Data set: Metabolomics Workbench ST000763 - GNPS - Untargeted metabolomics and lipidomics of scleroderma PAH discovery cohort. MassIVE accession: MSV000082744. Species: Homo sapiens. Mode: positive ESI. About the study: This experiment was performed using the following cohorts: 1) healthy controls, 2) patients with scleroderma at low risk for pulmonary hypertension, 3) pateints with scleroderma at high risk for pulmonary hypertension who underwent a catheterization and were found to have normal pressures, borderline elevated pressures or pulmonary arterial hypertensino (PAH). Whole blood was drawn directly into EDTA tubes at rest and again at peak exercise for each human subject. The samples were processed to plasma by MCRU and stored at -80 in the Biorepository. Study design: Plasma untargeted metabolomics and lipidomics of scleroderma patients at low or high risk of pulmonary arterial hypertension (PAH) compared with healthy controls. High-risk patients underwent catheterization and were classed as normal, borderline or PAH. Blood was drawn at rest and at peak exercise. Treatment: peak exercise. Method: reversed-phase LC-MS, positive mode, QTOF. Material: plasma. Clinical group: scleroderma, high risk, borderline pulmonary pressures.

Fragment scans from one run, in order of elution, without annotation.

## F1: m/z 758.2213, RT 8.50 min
147.0655   19
184.0725   8
207.0327   17
221.0838   40
266.9983   11
281.0514   195
295.1051   9
326.9675   16
341.0178   92
355.0695   60
400.9841   5
415.0369   60
429.0884   106
503.1075   146
741.1903   9
758.2211   999

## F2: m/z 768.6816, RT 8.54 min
88.1135   173
132.1387   27
184.0725   242
282.2803   222
308.2952   22
310.3146   84
341.3105   37
361.2727   52
363.2911   28
389.3026   175
579.5538   82
627.5424   288
670.6138   22
681.5449   67
686.5796   159
686.6353   47
706.6299   24
708.5822   28
709.5259   40
751.5490   31
751.6118   47
768.6809   999

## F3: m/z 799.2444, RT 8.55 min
59.0621   79
149.0220   14
149.0274   33
150.0256   12
167.0361   9
184.0732   40
261.1551   15
264.2663   8
337.2754   17
391.2814   76
391.2922   44
392.2855   78
670.6083   18
799.2523   999

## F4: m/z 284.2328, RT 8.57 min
88.1135   999
100.0387   110
114.9627   91
143.1502   140
156.0999   81
157.0996   81
158.1149   82
159.1513   147
197.1233   72
199.1356   73
199.1749   183
200.1357   147
201.1604   317
225.1225   136
239.1489   237
242.1158   81
242.1474   81
266.1458   85
267.1328   106
267.1530   85
267.1846   85
284.2315   726

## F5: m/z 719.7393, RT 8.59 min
88.1124   338
184.0698   55
282.2751   149
283.2729   41
283.2860   54
338.2758   74
339.2881   130
339.3083   89
340.2980   193
369.3541   116
575.4514   77
589.4468   156
600.5861   39
614.6238   40
618.6176   291
618.6597   60
632.6141   30
632.6432   142
659.6048   83
674.6276   84
702.5556   256
719.7358   999

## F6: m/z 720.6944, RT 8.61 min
59.0622   59
88.1137   39
184.0735   52
264.2675   15
284.2823   15
313.1448   14
317.2078   20
335.2149   26
369.3520   107
464.3723   34
579.5397   322
601.5889   29
601.6080   22
605.5645   25
618.6205   35
618.6433   15
619.6253   120
644.6246   23
660.6004   62
703.5281   16
703.5768   16
720.6984   999

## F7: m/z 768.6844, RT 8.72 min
88.1134   161
89.1169   12
184.0736   20
310.3029   8
361.2829   8
467.3766   27
495.4041   30
579.5253   30
627.5359   20
686.6353   15
709.5281   6
768.6790   999

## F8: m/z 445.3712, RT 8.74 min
88.1151   25
95.0847   27
139.0741   84
139.1108   34
165.0604   36
185.1100   29
185.1292   26
186.1212   72
193.0862   31
289.2850   34
307.2964   149
333.2411   23
362.2068   24
417.3759   44
427.2851   26
427.3431   70
428.2455   26
428.3091   85
428.3735   72
428.3925   96
429.0754   46
445.3683   999

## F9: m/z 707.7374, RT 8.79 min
59.0619   44
88.1135   284
184.0758   35
262.2513   44
337.2847   26
409.3603   42
410.3755   47
592.5801   43
608.6404   29
620.6089   26
620.6381   125
630.5168   35
630.5513   35
644.6091   49
644.6418   163
648.5353   24
648.6467   29
662.6532   56
672.5994   111
689.6465   55
690.6440   24
707.7377   999

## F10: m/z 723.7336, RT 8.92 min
59.0625   21
74.0980   58
88.1140   68
264.2679   64
369.3489   59
370.3542   53
495.2683   17
551.3250   15
607.3721   19
607.4034   41
608.5663   28
614.6331   14
632.6384   260
636.6296   20
650.6421   107
660.6307   18
663.4474   97
705.6901   19
706.4810   20
706.5052   29
706.6008   28
723.7310   999

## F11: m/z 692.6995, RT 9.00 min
59.0632   103
88.1098   30
102.1254   16
233.1997   16
288.2517   17
291.1200   44
339.2938   38
347.1764   75
348.1829   24
369.3421   15
395.3679   46
403.2451   26
404.2482   57
460.3060   17
657.5918   118
674.6188   53
674.6462   13
674.6793   40
675.6647   107
675.6970   20
686.6431   132
692.7039   999

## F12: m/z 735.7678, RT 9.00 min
59.0643   51
88.1134   260
102.1285   179
184.0729   119
338.2711   60
339.2828   82
340.2914   95
349.2201   39
361.3070   109
362.3097   40
464.3870   101
547.4807   60
576.5090   327
590.4533   46
634.6290   270
634.6570   376
700.5671   50
700.5893   124
700.6381   50
717.6812   38
718.6060   245
735.7670   999

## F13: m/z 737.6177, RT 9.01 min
59.0630   26
74.0978   19
88.1132   38
178.9990   24
278.2840   14
431.2806   20
432.2887   32
579.5296   65
628.6437   11
632.6312   33
646.6440   69
664.6572   19
677.5069   14
684.5550   15
684.5783   10
686.5523   9
702.5754   123
720.5224   13
720.5782   14
720.6024   15
720.7225   9
737.6102   999

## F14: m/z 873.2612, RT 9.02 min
59.0618   37
59.0689   12
184.0752   90
575.5085   5
786.5784   20
786.6033   211
813.5552   25
855.7398   11
873.2683   999

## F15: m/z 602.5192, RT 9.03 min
88.1137   369
212.1153   9
212.1698   14
212.1852   19
515.3272   37
602.5178   999

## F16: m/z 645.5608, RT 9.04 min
135.1140   18
147.1154   33
149.1278   21
161.1355   28
175.1491   19
183.2083   24
215.1761   26
219.2110   16
233.2297   31
243.2153   44
259.2417   19
273.2587   27
277.2118   43
277.2242   17
287.2776   20
367.3388   144
369.3494   709
459.2853   30
463.3982   51
556.2587   19
628.4790   40
645.5696   999

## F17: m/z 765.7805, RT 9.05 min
59.0626   19
88.1143   52
101.1088   29
102.1274   399
103.1327   17
167.0689   23
264.2619   50
414.2650   21
446.3679   22
579.5361   16
580.5344   80
646.6291   44
646.6523   79
647.6540   22
648.6490   47
648.6829   24
664.6476   120
665.6634   22
678.6848   69
730.6268   18
763.1768   19
765.7769   999

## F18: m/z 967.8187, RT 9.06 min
184.0724   116
685.5696   23
880.7089   27
882.7149   5
907.6249   7
909.7535   5
964.6909   6
967.8053   999

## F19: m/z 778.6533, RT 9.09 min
193.0168   31
209.0101   20
221.0473   176
237.0418   31
461.2933   57
473.3307   263
489.3244   29
491.3389   25
713.5695   30
725.6086   102
731.5818   26
743.6211   927
760.6429   20
761.6339   110
778.6555   999

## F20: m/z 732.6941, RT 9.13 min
88.1130   146
147.1119   5
184.0725   27
337.2747   12
369.3489   20
370.3524   28
371.3539   13
371.3712   5
435.3781   13
547.3287   12
697.5698   7
697.6093   20
732.6972   999

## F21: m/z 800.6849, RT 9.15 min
88.1127   64
149.0229   79
150.0268   29
184.0738   165
279.1587   28
391.2853   155
392.2872   210
393.2872   72
393.2987   25
409.3208   28
640.6260   28
680.6237   100
696.5803   29
699.4966   49
738.4655   46
740.5684   41
740.6248   130
741.6323   27
747.5391   37
782.5610   25
782.7131   121
800.6755   999

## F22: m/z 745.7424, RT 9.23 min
88.0762   23
88.1130   609
687.5682   31
745.7374   999

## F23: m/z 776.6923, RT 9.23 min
88.1124   90
102.0928   27
111.0904   28
118.0886   58
184.0719   97
369.3521   78
389.2723   53
432.3381   149
436.2943   37
445.2177   57
460.3826   116
492.3680   60
505.4239   81
640.6264   999
680.6199   257
716.4485   96
716.4750   70
716.6017   264
758.5942   266
758.6219   169
759.7307   143
776.6876   855

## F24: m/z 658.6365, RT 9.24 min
360.3533   138
369.3508   21
640.6293   999
658.6459   319

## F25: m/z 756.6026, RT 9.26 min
88.1122   7
100.1135   8
184.0722   33
337.2429   132
365.1364   7
366.1358   9
369.3476   6
397.2951   9
411.3599   7
416.3109   14
483.3503   8
500.4864   9
636.5076   6
674.5818   11
687.5543   10
696.5867   203
697.4724   13
756.6052   999

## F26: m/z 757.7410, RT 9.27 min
100.1117   126
184.0731   71
185.0794   23
264.2609   23
281.0482   14
282.2789   43
337.2448   77
338.2442   25
574.4860   14
637.5304   15
669.5546   53
675.6215   11
688.5875   19
696.5755   11
696.5920   13
697.5935   271
722.6161   15
739.6061   33
739.6689   30
739.7462   12
740.5009   14
757.7367   999

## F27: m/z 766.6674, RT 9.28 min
88.1138   141
89.1158   15
102.1291   73
149.1303   14
151.0775   28
184.0728   57
191.1075   19
203.1775   12
229.1177   13
257.2259   15
308.2891   19
395.3720   13
581.5556   13
625.5194   24
661.6611   34
661.6911   22
679.6767   45
681.6261   242
722.6355   13
749.6174   209
749.6971   28
766.6588   999

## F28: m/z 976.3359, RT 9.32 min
88.1135   298
806.5613   16
809.6359   12
831.6346   23
880.7840   10
891.5179   8
891.5736   10
894.7142   8
911.4925   46
913.4246   8
913.5654   8
914.5873   11
916.1951   8
916.4351   32
916.4778   12
916.6480   16
917.6888   11
937.2245   11
959.7645   8
973.2000   8
973.5456   11
976.3353   999

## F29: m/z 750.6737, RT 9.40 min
88.1137   251
748.2723   7
750.6738   999

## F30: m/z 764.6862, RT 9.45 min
88.1142   143
102.1286   674
184.0735   113
370.3551   68
371.3592   74
465.3918   249
467.4134   130
493.4232   649
508.4789   60
519.4435   138
521.4466   140
521.4702   62
547.4685   488
575.5112   92
579.5329   999
704.5833   79
729.6006   134
729.7147   83
746.6011   63
746.7241   59
747.6218   62
747.7258   80

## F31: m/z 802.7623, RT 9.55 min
184.0736   74
264.2680   48
502.5008   62
503.4077   137
505.4248   186
507.4369   33
517.4310   21
520.5112   109
522.5223   263
538.5223   41
540.5329   97
543.4415   26
545.4556   27
546.5214   32
561.4824   29
573.4846   47
587.5049   33
601.5181   583
767.6579   21
784.7539   372
785.6658   57
802.7579   999

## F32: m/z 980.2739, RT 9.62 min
147.0650   6
207.0323   10
221.0845   32
266.9979   5
281.0512   72
291.2342   6
295.1045   16
341.0167   33
355.0705   71
369.1252   7
415.0366   16
429.0881   110
503.1061   87
655.4883   12
963.2585   16
963.7272   123
980.2754   999

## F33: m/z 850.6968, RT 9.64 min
184.0731   42
295.0635   70
547.3454   123
551.5115   48
577.5187   91
730.4338   21
755.3928   18
762.6156   19
763.6122   23
765.6569   18
785.6105   82
790.6703   29
791.5917   18
799.6343   331
803.6346   35
815.6583   515
815.7297   21
817.6418   46
821.6450   48
833.6570   52
833.6797   74
850.6857   999

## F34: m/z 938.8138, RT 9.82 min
88.1136   110
575.4990   6
577.5198   34
601.5198   53
603.5374   20
615.4965   7
623.5059   11
625.5194   25
627.5339   146
629.5453   19
639.4911   10
651.5384   7
921.7501   47
923.6815   6
938.8039   999

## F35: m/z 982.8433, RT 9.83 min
88.1146   25
824.6805   57
897.6992   27
899.7240   34
900.7049   999
924.7037   142
950.7853   29
965.7276   75
965.7748   20

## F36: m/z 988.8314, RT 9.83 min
88.1133   116
599.5109   13
631.5060   13
669.2568   8
821.4867   6
824.6511   6
824.6843   30
863.5853   6
893.5054   7
893.5350   7
903.6968   13
903.7285   13
907.5155   45
919.5417   18
923.7302   9
971.5853   9
971.6381   26
971.8075   7
988.8224   999

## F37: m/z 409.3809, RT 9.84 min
71.0873   33
88.1137   34
113.1339   37
133.0982   36
135.1173   36
137.1298   32
147.1160   42
149.0227   999
149.1295   57
150.0267   565
167.0356   88
168.0326   69
191.1842   53
215.1811   51
225.1620   41
231.2125   44
259.2446   49
280.1615   58
367.2010   30
391.2867   53
392.2895   675
409.3840   777

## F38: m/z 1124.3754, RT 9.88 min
88.1138   168
184.0743   11
849.6967   12
899.6995   30
900.7031   54
1008.7152   6
1064.3915   26
1089.8728   13
1124.3744   999

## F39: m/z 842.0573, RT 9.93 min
102.1260   907
559.5065   999
575.5209   507

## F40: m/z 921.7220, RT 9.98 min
287.2372   70
337.2738   120
338.2766   62
339.2892   105
340.2939   53
573.4878   100
574.4905   159
598.4901   56
599.5032   564
600.5067   999
601.5189   452
602.5224   811
621.4866   168
622.4913   357
623.5032   254
624.5060   544
625.5183   153
626.5214   344
648.5079   109
650.5212   52
886.7379   81
904.7460   877

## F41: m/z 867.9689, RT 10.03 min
88.1125   958
89.1154   183
89.1235   62
563.7919   799
564.7993   262
565.8242   680
578.5215   212
579.5240   999
580.5058   106
580.5344   212
585.4796   160
597.4609   215
610.8709   163
611.8937   735
612.8782   163
853.7180   257

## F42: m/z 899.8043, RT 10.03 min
261.2207   30
262.2243   31
263.2323   26
339.2828   30
597.4840   36
598.4897   240
599.4953   511
600.5026   698
601.5101   851
602.5154   862
603.5261   504
604.5281   404
864.7387   92
881.7603   39
882.7534   999
896.9069   32

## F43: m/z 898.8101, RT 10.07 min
261.2206   49
262.2246   44
339.2874   63
340.2932   50
575.4990   105
576.5056   173
577.5089   174
597.4872   145
598.4907   472
599.4964   667
600.5059   516
601.5113   785
602.5223   637
603.5250   722
604.5366   88
605.5414   92
624.5057   74
625.5105   115
626.5184   54
627.5247   74
863.7375   132
881.7491   999

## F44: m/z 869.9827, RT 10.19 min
263.2619   745
264.2739   249
265.2729   665
266.2773   167
571.4646   244
588.5945   124
782.5526   143
782.5793   999

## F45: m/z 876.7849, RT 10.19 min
264.2381   6
574.4868   11
575.4966   35
576.5007   81
577.5078   151
578.5134   181
579.5181   121
580.5266   28
581.5346   17
599.5000   6
600.5060   28
601.5093   80
602.5118   122
603.5153   95
604.5283   19
605.5347   15
841.7523   13
858.7377   5
859.7551   136
876.7823   999

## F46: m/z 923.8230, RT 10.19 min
287.2350   85
313.2537   113
339.2890   101
575.5007   558
576.5060   915
577.5164   156
578.5198   221
600.5035   80
601.5179   563
602.5210   999
603.5343   243
604.5374   439
622.4871   105
623.5028   229
624.5051   496
625.5155   217
626.5220   477
628.5362   102
649.5161   146
650.5208   362
888.7544   83
906.7590   889

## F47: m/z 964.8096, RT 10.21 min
59.0627   26
88.1127   8
599.4918   31
600.5001   24
600.5253   16
601.5233   19
602.5195   26
625.5231   13
640.5227   7
879.7401   137
904.6874   12
904.7330   100
904.7667   92
906.7580   42
929.8527   6
931.7552   32
947.7736   16
964.8163   999

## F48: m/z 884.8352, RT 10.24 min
236.2357   55
262.2536   71
264.2688   107
287.2365   67
537.4865   170
563.5027   743
565.5192   127
575.5028   62
577.5186   130
585.4875   205
586.5921   151
587.5029   776
589.5171   107
597.4871   73
599.5023   518
602.5853   167
604.6024   172
611.5052   175
625.5182   161
628.6015   57
866.8304   999
867.7407   459

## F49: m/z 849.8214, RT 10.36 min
549.4881   110
550.4921   200
551.5040   311
552.5078   558
575.5038   506
576.5071   999
577.5193   83
578.5220   177
604.5389   44
832.7444   32

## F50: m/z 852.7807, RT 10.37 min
184.0726   12
549.3494   12
550.4886   24
551.4946   52
552.5054   61
553.5047   105
554.5081   80
555.5151   54
575.5135   43
576.4988   83
576.5235   20
577.4843   10
577.5159   124
578.5139   175
579.5188   113
580.5153   27
580.5447   19
581.5345   35
606.5400   10
801.6273   43
817.6779   49
852.7846   999

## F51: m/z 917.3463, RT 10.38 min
611.8799   183
612.8842   999
613.8911   752
614.8960   118
917.3441   966

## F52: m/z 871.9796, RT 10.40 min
250.2520   165
265.2723   170
572.5844   999
574.4973   281
575.4911   125
598.4658   128
598.4882   383
600.5104   288
601.5239   192
602.5090   128
784.5886   365
836.7371   226
854.7165   610
854.8243   572

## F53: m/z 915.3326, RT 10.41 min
609.8655   47
610.8732   423
611.8800   459
612.8856   287
613.8903   112
614.8946   15
915.3328   999

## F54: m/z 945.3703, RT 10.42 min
88.1130   697
89.1161   38
603.5398   34
663.4479   34
885.7619   21
942.8478   54
945.3778   999

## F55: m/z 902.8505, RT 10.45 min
263.2357   23
339.2888   33
340.2919   38
576.5025   46
577.5149   121
578.5214   192
579.5247   193
599.5026   95
600.5056   302
601.5122   564
602.5216   774
603.5262   999
604.5370   662
605.5402   750
606.5526   120
607.5541   139
627.5320   39
628.5370   146
629.5406   244
867.7687   89
885.7802   589
899.9207   32

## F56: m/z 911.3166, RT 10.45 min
315.2769   54
357.0788   57
432.0893   63
563.5168   251
606.8489   999
607.8572   492
608.8705   819
609.8649   549
610.8718   536
611.8674   224
611.8937   112
613.8785   224
613.9185   75
627.5286   303
628.5445   151
629.5422   114
892.8130   90
894.6592   135
906.7248   91
906.7621   997

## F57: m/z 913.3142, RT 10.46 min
203.1799   67
264.2681   200
269.2242   67
287.2367   112
591.5289   759
592.5384   430
608.8548   266
609.8656   281
610.8752   298
611.8856   139
612.6252   63
613.5129   202
614.6251   153
616.5412   69
625.5213   199
626.5231   104
630.6158   82
894.8647   574
895.7780   131
895.8736   245
896.7755   190
913.3234   999

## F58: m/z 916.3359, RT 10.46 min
590.5256   13
594.5477   10
601.5212   14
602.5201   54
603.5322   11
610.8723   49
611.8813   474
612.8848   420
613.8873   165
614.9047   12
615.5364   30
616.5329   65
617.5469   50
618.5531   62
619.5552   35
633.6107   15
898.8016   13
899.7907   31
916.3412   999

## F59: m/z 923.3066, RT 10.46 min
88.1135   6
577.5190   11
613.8851   9
623.4938   8
905.7560   8
906.7470   6
923.3049   999

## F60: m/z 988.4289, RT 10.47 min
80.0477   7
88.1135   136
116.1436   12
118.0879   8
591.5333   7
643.5578   7
851.5376   11
882.8418   19
893.4963   13
900.8396   24
901.3511   23
903.7318   16
905.7743   11
906.7640   122
928.4778   11
930.7634   14
988.4294   999

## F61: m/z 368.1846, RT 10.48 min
88.1117   586
102.1288   999
158.1064   523

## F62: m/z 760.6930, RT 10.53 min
88.0774   54
88.1133   556
125.0004   80
184.0724   999
185.0748   72
695.5736   60

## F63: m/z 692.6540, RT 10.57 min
147.1161   23
161.1327   29
369.3518   407
370.3547   999
371.3581   621
675.5988   29
